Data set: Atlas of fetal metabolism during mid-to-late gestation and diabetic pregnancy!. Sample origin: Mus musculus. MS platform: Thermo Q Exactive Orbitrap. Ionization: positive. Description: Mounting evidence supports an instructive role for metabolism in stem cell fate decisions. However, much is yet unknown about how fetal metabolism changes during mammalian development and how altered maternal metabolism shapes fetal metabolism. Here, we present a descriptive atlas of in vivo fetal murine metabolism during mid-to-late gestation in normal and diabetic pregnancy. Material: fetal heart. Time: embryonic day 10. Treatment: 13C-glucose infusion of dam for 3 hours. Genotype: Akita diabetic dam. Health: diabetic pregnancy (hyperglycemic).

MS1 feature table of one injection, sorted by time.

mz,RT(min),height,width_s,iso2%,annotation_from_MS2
353.1090,8.18,3.6e5,18,23,
399.1452,8.23,2.5e6,28,4,S-adenosyl-L-methionine; C15H22N6O5S [M+H]+
184.0469,8.23,1.5e6,18,-,
206.0558,8.23,1.1e6,25,-,
184.0557,8.23,4.0e5,15,-,
118.0616,8.23,4.0e5,22,-,
79.0220,8.23,3.8e5,44,-,
184.0872,8.23,3.0e5,25,-,
262.0511,8.29,3.0e6,34,-,
176.1035,8.29,1.4e6,22,-,
135.0485,8.29,1.0e6,13,-,
162.0765,8.34,3.6e6,22,2,
176.0559,8.34,1.3e6,19,1,
156.0772,8.39,6.6e6,51,-,histidine; C6H9N3O2 [M+H]+
134.0452,8.39,4.7e6,22,-,
136.0519,8.39,6.8e5,19,-,
245.1137,8.50,6.2e5,19,7,
365.1061,8.50,4.9e5,22,-,
489.1156,8.50,3.8e5,19,-,Citicoline; C14H26N4O11P2 [M+H]+
310.1137,8.55,4.9e5,22,-,
276.1196,8.61,1.5e6,19,6,C10H18N3O6+
234.0256,8.66,3.0e5,23,-,
212.0439,8.71,6.7e6,19,1,
608.0901,8.71,9.2e5,19,18,
423.0797,8.71,6.1e5,16,-,
231.0981,8.71,4.7e5,19,-,
192.0330,8.71,3.8e5,19,6,
423.1317,8.71,3.6e5,16,-,
625.1167,8.71,3.4e5,19,22,
353.0628,8.87,3.1e5,16,-,
400.1459,8.93,4.2e5,23,-,C14H26NO12+
234.0776,8.93,3.1e5,52,-,
142.0268,8.98,5.4e6,23,1,
283.0461,8.98,1.1e6,16,2,C4H17N2O8P2+
104.1077,8.98,1.0e6,10,-,C5H14NO [M]+
164.0087,8.98,4.8e5,23,-,
424.0654,8.98,3.8e5,13,-,
305.0280,8.98,3.1e5,16,-,
198.0977,9.14,3.2e5,17,-,
104.1076,9.26,1.5e7,20,-,C5H14NO [M]+
